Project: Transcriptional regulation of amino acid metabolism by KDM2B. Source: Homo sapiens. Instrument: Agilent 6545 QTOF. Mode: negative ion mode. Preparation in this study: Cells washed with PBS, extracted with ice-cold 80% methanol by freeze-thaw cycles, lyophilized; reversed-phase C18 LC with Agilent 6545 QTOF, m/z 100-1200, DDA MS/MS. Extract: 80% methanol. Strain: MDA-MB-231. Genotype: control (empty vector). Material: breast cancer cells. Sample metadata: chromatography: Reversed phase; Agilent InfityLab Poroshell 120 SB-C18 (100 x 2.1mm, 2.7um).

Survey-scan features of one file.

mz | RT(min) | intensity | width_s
233.1544 | 0.09 | 7.0e4 | 7
207.8360 | 0.21 | 1.5e5 | 15
207.9306 | 0.52 | 1.3e5 | 13
162.9852 | 0.57 | 5.7e4 | 21
117.0179 | 0.69 | 1.0e5 | 22
151.0601 | 0.70 | 4.1e4 | 22
163.0046 | 0.78 | 4.7e4 | 4
151.0601 | 0.82 | 3.9e4 | 10
163.0045 | 0.84 | 4.5e4 | 4
207.8360 | 0.87 | 1.7e5 | 13
219.0310 | 0.87 | 4.5e4 | 48
136.9084 | 0.92 | 5.6e4 | 18
178.9768 | 0.94 | 2.9e5 | 4
206.9720 | 0.94 | 1.9e5 | 3
644.2754 | 0.95 | 1.5e5 | 6
174.0445 | 0.95 | 8.3e4 | 44
352.2093 | 0.95 | 8.2e4 | 6
626.2650 | 0.95 | 7.2e4 | 6
222.9837 | 0.95 | 5.3e4 | 4
409.2665 | 0.95 | 4.1e4 | 6
164.9260 | 0.97 | 3.3e5 | 5
138.9197 | 0.97 | 1.2e5 | 4
320.8866 | 0.97 | 5.6e4 | 5
217.8648 | 0.98 | 6.4e4 | 5
645.2774 | 0.98 | 3.8e4 | 6
278.9071 | 1.00 | 2.1e5 | 4
166.9232 | 1.00 | 1.2e5 | 6
322.9411 | 1.00 | 7.8e4 | 4
216.9834 | 1.00 | 6.0e4 | 3
164.0362 | 1.00 | 4.8e4 | 6
259.0473 | 1.00 | 4.7e4 | 5
168.8352 | 1.00 | 3.6e5 | 4
204.9659 | 1.00 | 2.9e5 | 5
500.9202 | 1.00 | 2.4e5 | 2
516.8975 | 1.00 | 2.2e5 | 3
302.9692 | 1.00 | 2.0e5 | 4
312.9032 | 1.00 | 1.7e5 | 3
304.9090 | 1.00 | 1.7e5 | 5
120.9534 | 1.00 | 1.7e5 | 3
376.9099 | 1.00 | 1.7e5 | 3
501.9213 | 1.00 | 1.6e5 | 2
502.9169 | 1.00 | 1.5e5 | 3
249.0101 | 1.00 | 1.5e5 | 3
418.8932 | 1.00 | 1.4e5 | 4
189.9886 | 1.00 | 1.4e5 | 4
154.9316 | 1.00 | 1.2e5 | 4
234.9769 | 1.00 | 1.2e5 | 5
314.8997 | 1.00 | 1.0e5 | 4
200.9186 | 1.00 | 1.0e5 | 4
225.8968 | 1.00 | 9.7e4 | 9
503.9187 | 1.00 | 9.1e4 | 3
473.9253 | 1.00 | 8.5e4 | 2
474.9219 | 1.00 | 8.4e4 | 2
246.9609 | 1.00 | 8.2e4 | 3
390.9338 | 1.00 | 8.0e4 | 3
392.8875 | 1.00 | 7.8e4 | 3
122.9507 | 1.00 | 7.7e4 | 4
318.9464 | 1.00 | 7.3e4 | 4
266.9250 | 1.00 | 6.9e4 | 3
532.8745 | 1.00 | 6.7e4 | 3
152.9430 | 1.00 | 5.8e4 | 4
210.9491 | 1.00 | 5.4e4 | 4
252.9014 | 1.00 | 5.3e4 | 4
254.8979 | 1.00 | 5.2e4 | 4
370.9438 | 1.00 | 4.7e4 | 3
434.8667 | 1.00 | 4.6e4 | 4
602.8820 | 1.00 | 4.6e4 | 2
292.9294 | 1.00 | 4.5e4 | 3
506.8687 | 1.00 | 4.2e4 | 3
358.9440 | 1.00 | 4.1e4 | 3
616.8988 | 1.00 | 3.9e4 | 2
348.9578 | 1.00 | 3.8e4 | 3
102.9873 | 1.02 | 3.1e5 | 4
244.9633 | 1.02 | 2.2e5 | 4
198.9219 | 1.02 | 1.6e5 | 4
276.9537 | 1.02 | 1.3e5 | 4
186.9724 | 1.02 | 1.0e5 | 4
156.9285 | 1.02 | 7.8e4 | 3
202.9176 | 1.02 | 7.1e4 | 4
245.9642 | 1.02 | 6.7e4 | 3
456.9239 | 1.02 | 1.2e5 | 2
324.9637 | 1.03 | 2.8e5 | 3
591.9039 | 1.03 | 7.5e4 | 3
615.8986 | 1.03 | 4.6e4 | 3
680.8829 | 1.05 | 3.5e5 | 3
650.8667 | 1.05 | 3.4e5 | 3
374.9066 | 1.05 | 2.6e5 | 3
308.9813 | 1.05 | 2.4e5 | 3
442.8940 | 1.05 | 2.2e5 | 3
578.8698 | 1.05 | 1.9e5 | 3
510.8812 | 1.05 | 1.8e5 | 3
736.8710 | 1.05 | 1.5e5 | 3
101.0229 | 1.05 | 1.0e5 | 4
129.9744 | 1.05 | 8.4e4 | 3
585.8880 | 1.05 | 8.3e4 | 3
906.8410 | 1.06 | 3.5e5 | 3
718.8547 | 1.06 | 3.3e5 | 5
789.8518 | 1.06 | 2.6e5 | 3
786.8416 | 1.06 | 2.6e5 | 3
376.9691 | 1.06 | 2.2e5 | 3
